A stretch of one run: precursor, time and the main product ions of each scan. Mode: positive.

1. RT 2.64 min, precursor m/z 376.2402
[87.015 17 | 91.024 5 | 93.041 4 | 95.059 5 | 97.038 3 | 103.026 3 | 105.043 7 | 108.029 3 | 109.036 4 | 115.028 3 | 123.055 14 | 130.976 4 | 133.042 3 | 146.095 100 | 147.097 5 | 149.041 6 | 165.071 4 | 376.241 47]

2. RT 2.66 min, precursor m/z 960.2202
[64.944 4 | 301.129 4 | 339.147 4 | 339.183 55 | 340.190 15 | 341.199 37 | 342.202 9 | 357.194 13 | 359.017 4 | 383.219 4 | 622.031 4 | 644.012 100 | 645.014 18]

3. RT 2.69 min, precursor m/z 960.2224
[239.082 4 | 339.185 45 | 340.189 19 | 341.201 27 | 342.203 5 | 343.208 3 | 357.195 12 | 622.025 3 | 644.009 100 | 645.012 15 | 662.019 3]

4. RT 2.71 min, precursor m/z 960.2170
[226.933 4 | 337.103 3 | 339.182 54 | 340.187 13 | 341.198 30 | 342.201 7 | 343.173 4 | 343.216 3 | 357.201 6 | 358.203 5 | 598.726 3 | 622.042 3 | 644.013 100 | 645.014 12 | 645.999 3]

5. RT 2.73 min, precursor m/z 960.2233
[226.939 4 | 239.083 3 | 337.168 3 | 339.184 63 | 340.185 8 | 341.201 27 | 342.199 7 | 343.230 6 | 345.226 4 | 357.192 7 | 358.198 7 | 622.017 4 | 644.012 100 | 645.010 8 | 712.674 3]

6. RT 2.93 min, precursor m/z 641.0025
[115.930 17 | 339.185 30 | 602.019 100 | 622.024 20 | 641.011 23]

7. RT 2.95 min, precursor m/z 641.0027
[325.208 43 | 326.210 21 | 390.440 22 | 445.278 21 | 582.035 30 | 602.026 100 | 603.035 26]

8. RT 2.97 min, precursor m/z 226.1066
[77.008 5 | 79.023 8 | 95.020 7 | 103.027 18 | 104.029 2 | 105.006 59 | 105.043 100 | 106.010 2 | 106.045 7 | 130.978 2 | 149.001 2 | 226.109 3]

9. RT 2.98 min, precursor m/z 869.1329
[248.090 100 | 249.093 18 | 622.016 2 | 644.013 18 | 645.023 2]

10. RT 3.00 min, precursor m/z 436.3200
[85.000 2 | 91.011 1 | 97.000 3 | 127.013 1 | 145.024 1 | 188.903 1 | 274.261 29 | 275.264 7 | 276.268 1 | 300.935 1 | 436.321 100]

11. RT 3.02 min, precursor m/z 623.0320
[289.932 5 | 331.944 8 | 351.951 6 | 353.947 3 | 393.964 15 | 413.972 10 | 415.966 11 | 455.983 15 | 457.979 5 | 475.989 16 | 477.985 29 | 540.004 79 | 541.006 9 | 558.014 22 | 623.032 100]

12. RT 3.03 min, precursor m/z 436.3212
[84.999 2 | 99.007 2 | 145.030 3 | 274.262 28 | 275.266 5 | 310.924 2 | 436.321 100]

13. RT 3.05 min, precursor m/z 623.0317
[269.922 4 | 287.935 3 | 289.931 6 | 290.916 4 | 331.943 9 | 351.951 6 | 393.963 19 | 395.961 4 | 413.970 13 | 415.965 11 | 455.983 17 | 457.977 6 | 475.990 18 | 477.986 31 | 540.004 85 | 541.007 9 | 558.015 25 | 623.032 100]

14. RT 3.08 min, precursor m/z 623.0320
[269.924 4 | 289.932 6 | 290.913 5 | 331.944 11 | 351.952 7 | 353.947 4 | 393.963 21 | 413.970 12 | 415.966 12 | 455.982 16 | 457.977 6 | 475.990 17 | 477.986 30 | 478.985 4 | 540.004 86 | 541.007 10 | 558.015 27 | 623.032 100]

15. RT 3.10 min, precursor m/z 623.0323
[289.931 6 | 291.928 4 | 331.944 9 | 351.951 7 | 353.946 4 | 373.957 4 | 393.964 18 | 395.957 4 | 413.970 10 | 415.965 11 | 455.982 15 | 457.979 6 | 475.989 18 | 477.986 29 | 540.004 82 | 541.007 10 | 558.016 27 | 623.032 100]

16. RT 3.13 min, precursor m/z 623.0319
[289.931 6 | 290.916 4 | 331.944 10 | 333.939 4 | 351.952 8 | 353.946 4 | 393.963 21 | 395.961 4 | 413.970 12 | 415.965 12 | 455.983 18 | 457.980 6 | 475.990 20 | 477.985 35 | 540.004 95 | 541.007 11 | 558.014 31 | 623.032 100]

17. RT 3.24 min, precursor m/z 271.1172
[91.024 8 | 98.960 10 | 107.024 5 | 116.964 5 | 117.971 6 | 119.058 5 | 128.037 7 | 132.910 5 | 136.951 12 | 159.011 8 | 166.054 6 | 181.001 5 | 195.022 5 | 199.009 9 | 225.178 12 | 235.051 6 | 269.097 5 | 271.118 100]

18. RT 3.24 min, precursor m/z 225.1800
[61.005 1 | 71.920 1 | 83.055 24 | 84.059 2 | 84.934 2 | 100.084 16 | 118.853 1 | 143.095 93 | 144.097 3 | 179.094 1 | 180.964 2 | 225.180 100]

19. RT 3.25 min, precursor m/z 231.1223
[79.024 32 | 91.025 68 | 95.021 34 | 95.058 36 | 103.026 36 | 105.043 42 | 107.022 38 | 109.038 36 | 115.029 29 | 117.044 30 | 119.060 29 | 121.039 38 | 123.055 100 | 128.037 71 | 129.045 74 | 131.061 26 | 133.041 28 | 143.062 28]

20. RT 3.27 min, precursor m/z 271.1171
[81.040 13 | 97.941 23 | 108.029 15 | 109.074 13 | 117.046 13 | 123.055 21 | 126.983 15 | 129.045 18 | 138.983 13 | 140.998 31 | 165.001 22 | 180.998 43 | 185.028 25 | 189.024 15 | 199.010 18 | 217.023 21 | 253.059 13 | 271.118 100]

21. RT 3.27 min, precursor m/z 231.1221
[77.008 23 | 79.024 33 | 91.025 74 | 93.041 25 | 95.021 38 | 95.057 60 | 103.027 30 | 105.042 50 | 107.022 34 | 109.038 33 | 115.029 33 | 117.044 30 | 119.060 38 | 121.040 24 | 123.055 100 | 128.038 53 | 129.045 48 | 141.046 26]

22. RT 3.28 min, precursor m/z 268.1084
[79.024 31 | 95.056 30 | 105.043 66 | 107.023 50 | 109.039 30 | 110.949 30 | 115.028 27 | 123.055 100 | 137.073 42 | 141.000 27 | 180.998 62 | 185.029 36 | 197.029 28 | 199.010 77 | 203.041 57 | 217.021 51 | 235.048 54 | 253.060 49]

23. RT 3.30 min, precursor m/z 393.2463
[100.084 97 | 101.087 7 | 123.055 4 | 138.068 23 | 154.101 28 | 155.102 4 | 170.097 54 | 171.101 5 | 186.130 11 | 188.034 100 | 189.037 13 | 190.030 4 | 205.062 21 | 206.064 3 | 227.158 3 | 260.149 6 | 292.179 4 | 356.172 3]

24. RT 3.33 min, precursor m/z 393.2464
[100.084 95 | 101.088 6 | 114.066 3 | 123.057 5 | 138.068 26 | 139.072 5 | 154.101 26 | 155.105 4 | 170.097 53 | 171.104 5 | 173.010 3 | 186.130 10 | 188.034 100 | 189.036 13 | 190.029 5 | 205.063 25 | 260.151 7 | 309.204 5]

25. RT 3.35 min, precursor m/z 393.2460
[100.084 82 | 138.068 29 | 154.100 27 | 155.103 4 | 170.098 48 | 173.009 4 | 186.132 9 | 188.034 100 | 189.038 10 | 190.032 5 | 199.165 3 | 205.062 14 | 212.113 3 | 214.127 8 | 260.153 3 | 261.156 3 | 277.174 3 | 292.185 3]

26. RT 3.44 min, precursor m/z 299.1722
[95.058 7 | 109.076 6 | 117.040 7 | 119.060 11 | 125.071 12 | 131.060 8 | 142.056 7 | 143.069 5 | 145.077 8 | 147.095 7 | 158.906 9 | 159.095 12 | 161.069 6 | 166.975 6 | 189.107 5 | 197.116 7 | 225.147 6 | 299.170 100]

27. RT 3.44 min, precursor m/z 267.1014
[77.009 3 | 79.024 13 | 81.040 4 | 91.025 5 | 103.027 12 | 105.043 100 | 106.046 5 | 107.023 6 | 115.029 10 | 116.031 3 | 117.045 6 | 119.063 5 | 128.036 7 | 129.047 6 | 130.051 3 | 141.047 4 | 143.062 5 | 145.043 4]

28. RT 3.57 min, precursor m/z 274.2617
[70.033 4 | 84.931 5 | 88.047 12 | 99.963 2 | 102.063 2 | 105.043 2 | 106.058 12 | 154.965 2 | 158.904 4 | 170.943 3 | 188.950 3 | 212.221 2 | 229.977 2 | 230.232 5 | 230.942 2 | 256.249 23 | 257.256 3 | 274.261 100]

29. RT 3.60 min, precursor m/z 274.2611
[84.929 2 | 88.048 8 | 97.966 2 | 99.959 4 | 105.043 2 | 106.060 9 | 118.971 3 | 133.077 2 | 140.947 2 | 152.923 2 | 154.964 2 | 158.907 3 | 189.007 2 | 194.920 2 | 196.030 2 | 212.926 2 | 256.250 10 | 274.261 100]

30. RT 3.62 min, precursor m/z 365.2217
[105.044 11 | 111.017 8 | 121.076 8 | 129.030 8 | 131.062 6 | 135.093 6 | 137.035 7 | 143.063 14 | 188.900 11 | 224.930 7 | 232.945 5 | 241.143 6 | 281.121 6 | 323.171 8 | 324.184 7 | 363.207 9 | 363.236 7 | 365.222 100]

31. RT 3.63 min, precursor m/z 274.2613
[70.033 3 | 71.052 3 | 83.055 3 | 84.930 3 | 86.031 3 | 88.046 14 | 95.058 5 | 102.064 8 | 106.059 7 | 117.975 3 | 124.968 2 | 154.962 4 | 158.904 5 | 162.902 3 | 230.233 6 | 256.249 22 | 257.249 4 | 274.261 100]

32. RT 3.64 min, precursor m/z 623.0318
[269.923 4 | 289.931 6 | 291.927 4 | 331.943 10 | 351.950 7 | 353.945 4 | 373.957 4 | 393.963 19 | 413.971 14 | 415.967 12 | 455.982 19 | 457.978 5 | 475.990 19 | 477.986 34 | 540.004 82 | 541.007 9 | 558.016 29 | 623.032 100]

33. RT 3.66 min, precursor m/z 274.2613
[70.035 3 | 84.932 3 | 88.045 7 | 91.025 2 | 99.956 4 | 105.041 3 | 106.058 10 | 136.949 3 | 138.980 2 | 152.927 3 | 167.003 2 | 170.938 2 | 194.945 2 | 206.959 3 | 230.237 4 | 256.247 25 | 257.250 2 | 274.261 100]

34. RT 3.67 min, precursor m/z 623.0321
[289.931 6 | 290.916 4 | 291.926 4 | 331.944 9 | 351.952 9 | 353.947 4 | 393.964 18 | 395.961 5 | 413.971 14 | 415.967 12 | 455.982 15 | 457.980 5 | 475.990 19 | 477.985 34 | 540.004 88 | 541.008 10 | 558.015 29 | 623.032 100]

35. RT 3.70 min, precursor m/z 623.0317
[289.931 5 | 290.915 4 | 331.944 10 | 351.950 6 | 353.948 4 | 393.964 17 | 413.969 11 | 415.966 12 | 455.983 16 | 457.979 5 | 475.990 18 | 477.985 32 | 540.004 85 | 541.008 10 | 558.016 27 | 623.033 100]

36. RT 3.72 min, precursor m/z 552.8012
[136.088 17 | 140.083 100 | 142.064 16 | 150.068 64 | 168.081 78 | 169.084 16 | 181.115 36 | 186.128 21 | 209.112 29 | 227.985 26 | 229.983 20 | 251.124 20 | 274.131 19 | 295.154 18 | 334.166 25 | 417.205 50 | 418.211 21 | 436.232 15]

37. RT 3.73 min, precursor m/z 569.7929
[70.033 13 | 140.084 100 | 150.069 64 | 168.081 88 | 170.076 17 | 186.094 10 | 215.101 35 | 220.117 11 | 223.128 11 | 243.098 19 | 251.125 21 | 295.152 12 | 334.168 15 | 417.208 38 | 418.212 12 | 436.237 23 | 467.254 11 | 490.241 11]

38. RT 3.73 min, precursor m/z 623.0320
[289.931 5 | 331.944 8 | 351.953 6 | 353.947 4 | 393.963 18 | 413.969 12 | 415.966 9 | 455.984 14 | 457.979 5 | 475.990 18 | 477.986 29 | 478.984 4 | 540.004 83 | 541.008 8 | 558.015 26 | 623.032 100]

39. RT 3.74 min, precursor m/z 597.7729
[150.069 12 | 151.072 2 | 308.117 6 | 344.136 2 | 367.138 2 | 446.677 8 | 447.180 3 | 455.683 3 | 496.212 7 | 496.714 3 | 505.218 100 | 505.719 60 | 506.220 19 | 506.722 4 | 507.216 3 | 508.223 2 | 514.221 4 | 597.772 32]

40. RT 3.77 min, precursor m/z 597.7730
[150.069 12 | 308.117 6 | 344.136 3 | 367.141 2 | 393.651 2 | 446.676 8 | 447.178 4 | 455.682 3 | 496.213 6 | 496.714 4 | 505.218 100 | 505.719 61 | 506.220 20 | 506.722 5 | 507.216 3 | 508.227 2 | 514.223 3 | 597.772 35]

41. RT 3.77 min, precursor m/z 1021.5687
[150.069 17 | 170.097 8 | 215.101 13 | 243.098 34 | 295.153 11 | 336.182 41 | 354.193 47 | 355.197 9 | 420.186 100 | 421.189 27 | 467.282 50 | 468.286 15 | 533.275 8 | 733.394 9 | 834.444 25 | 835.448 13 | 1003.558 23 | 1004.560 13]

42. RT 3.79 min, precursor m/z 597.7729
[140.084 2 | 150.069 12 | 308.117 6 | 344.136 3 | 367.140 2 | 446.677 7 | 447.179 4 | 455.683 3 | 496.213 7 | 496.714 4 | 505.218 100 | 505.719 60 | 506.221 19 | 506.722 4 | 507.217 3 | 508.226 2 | 514.224 3 | 597.772 36]

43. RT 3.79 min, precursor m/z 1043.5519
[126.065 1 | 150.069 3 | 168.082 1 | 215.102 1 | 243.098 5 | 326.143 1 | 339.183 4 | 420.187 10 | 421.187 3 | 503.228 1 | 505.268 1 | 598.272 1 | 703.343 1 | 856.431 1 | 999.525 3 | 1025.537 2 | 1041.547 2 | 1043.551 100]

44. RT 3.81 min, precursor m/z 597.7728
[140.084 2 | 150.069 14 | 308.117 7 | 344.136 3 | 358.133 2 | 367.140 3 | 446.677 8 | 447.179 4 | 455.683 3 | 496.212 6 | 496.715 3 | 505.218 100 | 505.720 58 | 506.221 18 | 506.722 5 | 507.218 3 | 514.222 3 | 597.773 33]

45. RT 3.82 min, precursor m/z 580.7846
[70.034 11 | 120.055 10 | 140.084 100 | 150.069 68 | 168.081 83 | 170.076 19 | 186.094 13 | 187.104 9 | 215.101 38 | 220.117 11 | 243.098 22 | 251.125 17 | 295.154 15 | 334.166 20 | 417.208 36 | 418.212 10 | 436.238 26 | 467.254 13]

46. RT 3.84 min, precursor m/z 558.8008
[114.065 45 | 142.064 80 | 150.069 96 | 151.072 12 | 167.061 15 | 170.076 36 | 197.110 30 | 215.102 31 | 215.121 28 | 295.154 16 | 308.149 100 | 309.152 16 | 326.162 25 | 376.713 43 | 377.214 17 | 393.242 15 | 421.239 34 | 425.235 16]

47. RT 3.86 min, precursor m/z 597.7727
[140.084 4 | 150.069 16 | 308.117 10 | 344.135 4 | 358.133 3 | 367.139 3 | 446.677 9 | 447.178 6 | 455.681 4 | 496.213 9 | 496.714 5 | 505.218 100 | 505.719 59 | 506.221 21 | 506.722 5 | 507.215 4 | 514.224 3 | 597.773 32]

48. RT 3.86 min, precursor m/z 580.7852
[70.033 14 | 120.055 18 | 140.083 100 | 150.069 89 | 168.081 95 | 169.084 9 | 170.075 17 | 186.093 11 | 215.101 37 | 243.098 23 | 251.125 19 | 295.154 10 | 334.165 18 | 417.207 30 | 420.185 12 | 435.219 10 | 436.238 22 | 467.254 11]

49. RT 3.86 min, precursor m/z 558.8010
[114.065 29 | 140.083 13 | 142.064 44 | 150.069 100 | 151.072 11 | 167.061 11 | 170.075 26 | 197.111 25 | 215.101 20 | 295.154 12 | 308.149 70 | 309.154 13 | 326.165 15 | 376.713 31 | 377.215 20 | 393.242 13 | 421.237 28 | 425.233 11]

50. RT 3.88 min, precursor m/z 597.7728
[140.085 4 | 150.069 27 | 284.103 4 | 308.117 16 | 344.136 5 | 358.135 5 | 446.677 13 | 447.178 7 | 455.682 4 | 496.212 13 | 496.714 9 | 505.218 100 | 505.719 60 | 506.221 21 | 506.721 6 | 514.223 4 | 567.222 4 | 597.772 33]

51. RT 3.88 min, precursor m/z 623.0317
[289.931 5 | 331.944 8 | 351.951 6 | 393.963 17 | 413.970 10 | 415.966 9 | 455.984 14 | 457.979 4 | 475.989 15 | 477.986 28 | 478.983 4 | 540.004 82 | 541.006 8 | 558.016 28 | 623.031 100]

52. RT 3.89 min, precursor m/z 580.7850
[70.033 12 | 120.056 11 | 140.084 91 | 150.069 100 | 168.082 87 | 170.077 21 | 186.093 14 | 187.104 13 | 215.101 50 | 220.117 10 | 223.127 13 | 243.098 21 | 251.125 17 | 295.154 13 | 334.167 17 | 417.208 33 | 418.211 12 | 436.236 24]

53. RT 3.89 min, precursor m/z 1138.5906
[140.084 32 | 150.069 17 | 168.081 91 | 223.128 16 | 243.098 22 | 251.125 22 | 308.150 30 | 334.167 47 | 408.242 18 | 417.210 13 | 420.185 53 | 421.190 17 | 436.240 100 | 437.243 27 | 580.332 17 | 602.319 46 | 603.322 16 | 1118.619 15]

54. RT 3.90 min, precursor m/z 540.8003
[136.088 29 | 142.062 12 | 142.100 35 | 150.069 100 | 151.073 15 | 170.098 39 | 181.114 21 | 197.109 19 | 215.122 29 | 250.105 14 | 295.155 12 | 321.145 13 | 389.222 13 | 391.190 36 | 412.238 13 | 419.221 22 | 425.235 13 | 438.259 15]

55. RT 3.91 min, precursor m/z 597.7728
[140.084 6 | 150.069 26 | 151.072 4 | 168.082 5 | 284.101 5 | 308.117 15 | 344.135 5 | 358.130 4 | 446.678 9 | 447.178 6 | 455.682 4 | 496.212 12 | 496.716 6 | 505.218 100 | 505.719 58 | 506.221 22 | 506.721 6 | 597.773 36]

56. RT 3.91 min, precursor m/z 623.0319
[289.933 4 | 331.945 8 | 351.952 7 | 353.947 4 | 393.963 16 | 413.971 11 | 415.967 9 | 455.984 14 | 457.978 5 | 475.990 16 | 477.985 31 | 540.004 80 | 541.005 8 | 558.016 25 | 621.420 5 | 623.032 100]

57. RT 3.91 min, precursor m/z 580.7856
[120.055 18 | 140.084 100 | 150.069 98 | 168.082 100 | 169.086 12 | 170.077 16 | 186.092 17 | 215.101 64 | 220.116 12 | 223.127 14 | 243.099 15 | 251.124 26 | 295.154 17 | 298.143 12 | 334.165 20 | 417.207 37 | 420.188 17 | 436.238 30]

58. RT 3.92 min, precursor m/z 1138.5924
[140.084 31 | 150.069 17 | 168.081 83 | 209.111 16 | 223.128 17 | 243.097 19 | 251.124 15 | 308.147 25 | 334.166 39 | 386.199 44 | 417.206 18 | 420.186 39 | 436.239 100 | 437.242 26 | 602.319 36 | 603.321 14 | 1118.621 35 | 1119.627 24]

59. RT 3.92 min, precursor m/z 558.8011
[70.033 12 | 114.065 14 | 136.089 14 | 140.084 97 | 142.064 22 | 150.069 74 | 153.116 13 | 168.082 100 | 170.078 13 | 181.114 23 | 209.112 21 | 241.164 25 | 251.126 17 | 308.146 21 | 309.170 13 | 334.167 24 | 417.206 46 | 436.237 20]

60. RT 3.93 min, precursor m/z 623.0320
[269.923 5 | 289.931 7 | 291.926 4 | 331.943 12 | 351.951 8 | 353.948 4 | 393.963 21 | 395.959 4 | 413.970 14 | 415.966 13 | 455.982 18 | 457.978 6 | 475.989 22 | 477.985 36 | 540.004 96 | 541.007 11 | 558.015 30 | 623.032 100]

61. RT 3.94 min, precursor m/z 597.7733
[140.085 8 | 150.069 22 | 168.082 7 | 308.117 12 | 334.167 6 | 446.675 12 | 447.177 5 | 455.681 5 | 496.212 15 | 503.248 10 | 503.753 5 | 505.217 100 | 505.718 61 | 506.220 24 | 506.720 7 | 507.216 7 | 508.225 5 | 597.774 24]

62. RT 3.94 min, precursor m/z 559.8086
[114.066 16 | 136.089 27 | 140.083 100 | 142.063 15 | 150.068 87 | 168.081 96 | 169.084 13 | 181.115 42 | 209.114 21 | 251.126 24 | 308.149 20 | 309.169 15 | 334.167 25 | 417.206 41 | 422.243 15 | 435.220 13 | 436.237 22 | 457.271 12]

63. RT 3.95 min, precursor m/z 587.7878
[140.084 16 | 150.069 28 | 151.072 6 | 168.081 8 | 274.128 7 | 430.187 5 | 486.225 5 | 495.233 100 | 495.734 65 | 496.237 32 | 496.744 9 | 497.234 8 | 497.730 5 | 507.233 23 | 507.734 15 | 558.019 7 | 586.046 5 | 587.789 29]

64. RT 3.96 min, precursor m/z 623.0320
[289.932 6 | 331.944 10 | 351.951 8 | 353.947 4 | 373.958 4 | 393.964 19 | 395.958 4 | 413.970 13 | 415.967 12 | 455.982 18 | 457.979 6 | 475.990 18 | 477.985 33 | 540.004 87 | 541.007 11 | 558.016 27 | 559.019 4 | 623.032 100]

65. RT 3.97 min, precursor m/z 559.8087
[70.032 12 | 136.087 17 | 140.084 87 | 142.065 13 | 150.070 54 | 168.081 100 | 181.117 39 | 186.093 14 | 209.111 15 | 251.123 15 | 308.150 11 | 334.167 20 | 376.714 12 | 417.206 38 | 418.212 13 | 422.247 15 | 436.239 32 | 457.263 11]

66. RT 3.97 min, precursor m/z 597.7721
[140.084 8 | 150.069 21 | 151.072 4 | 309.117 5 | 367.143 5 | 446.672 7 | 447.174 5 | 496.710 7 | 503.249 5 | 503.751 7 | 505.214 100 | 505.716 58 | 506.213 26 | 506.712 11 | 507.220 4 | 508.227 5 | 514.723 4 | 597.771 34]

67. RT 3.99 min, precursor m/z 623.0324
[289.930 5 | 291.927 4 | 331.944 10 | 351.951 7 | 353.948 4 | 393.963 19 | 413.971 12 | 415.967 12 | 455.982 16 | 457.978 6 | 475.990 19 | 477.986 34 | 478.983 4 | 540.003 91 | 541.006 11 | 558.016 26 | 623.032 100]

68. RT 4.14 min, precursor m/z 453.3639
[109.077 4 | 162.897 5 | 192.156 5 | 210.168 100 | 211.170 17 | 224.921 6 | 227.196 21 | 341.227 4 | 417.346 4 | 418.325 6 | 435.352 5]

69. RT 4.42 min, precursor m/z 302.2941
[84.931 2 | 88.046 7 | 93.041 3 | 95.056 2 | 102.063 9 | 105.042 2 | 106.059 7 | 119.059 4 | 131.061 2 | 148.991 4 | 150.985 3 | 157.078 2 | 162.900 2 | 198.118 2 | 258.260 2 | 284.286 13 | 285.283 2 | 302.294 100]

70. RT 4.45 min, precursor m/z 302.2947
[88.047 8 | 106.058 5 | 107.060 4 | 109.074 4 | 119.059 4 | 121.082 4 | 130.975 4 | 134.083 4 | 148.989 6 | 157.079 6 | 159.095 13 | 166.999 4 | 170.088 5 | 185.116 4 | 191.091 4 | 284.281 10 | 285.286 4 | 302.294 100]

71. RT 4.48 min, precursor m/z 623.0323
[287.935 5 | 289.932 6 | 331.944 10 | 351.950 8 | 353.947 4 | 373.956 4 | 393.964 21 | 413.972 12 | 415.967 10 | 455.983 17 | 457.978 6 | 475.990 17 | 477.984 33 | 478.980 4 | 540.004 84 | 541.007 10 | 558.015 30 | 623.032 100]

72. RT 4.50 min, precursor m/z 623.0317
[269.924 4 | 287.935 4 | 289.932 6 | 331.944 9 | 351.951 8 | 353.946 4 | 393.963 19 | 395.960 4 | 413.970 11 | 415.967 12 | 455.982 15 | 457.979 4 | 475.990 17 | 477.986 30 | 540.004 85 | 541.007 10 | 558.015 29 | 623.031 100]

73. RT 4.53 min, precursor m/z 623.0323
[269.924 4 | 289.931 6 | 331.944 10 | 351.951 6 | 353.948 4 | 393.963 19 | 395.959 4 | 413.970 12 | 415.966 13 | 455.983 17 | 457.978 5 | 475.989 20 | 477.985 30 | 478.985 4 | 540.004 83 | 541.006 9 | 558.016 27 | 623.032 100]

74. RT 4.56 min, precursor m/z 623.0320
[269.922 4 | 289.930 6 | 290.917 4 | 331.944 11 | 351.952 6 | 353.945 4 | 393.963 18 | 413.970 13 | 415.966 11 | 455.982 16 | 457.978 6 | 475.990 19 | 477.985 31 | 540.004 85 | 541.006 11 | 558.015 29 | 623.032 100]

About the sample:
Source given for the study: Rivulariaceae
Acquired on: maXis
Study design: Extracts and solid-phase extraction (SPE) fractions of cyanobacteria (Rivulariaceae) were analysed by LC-MS/MS for molecular networking. The runs include crude extracts, SPE fractions, methanol blanks and QC samples; no treatment comparison is designed.
Run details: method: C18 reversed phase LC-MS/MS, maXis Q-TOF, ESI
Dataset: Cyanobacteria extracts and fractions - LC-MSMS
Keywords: Rivulariaceae, Cyanobacteria
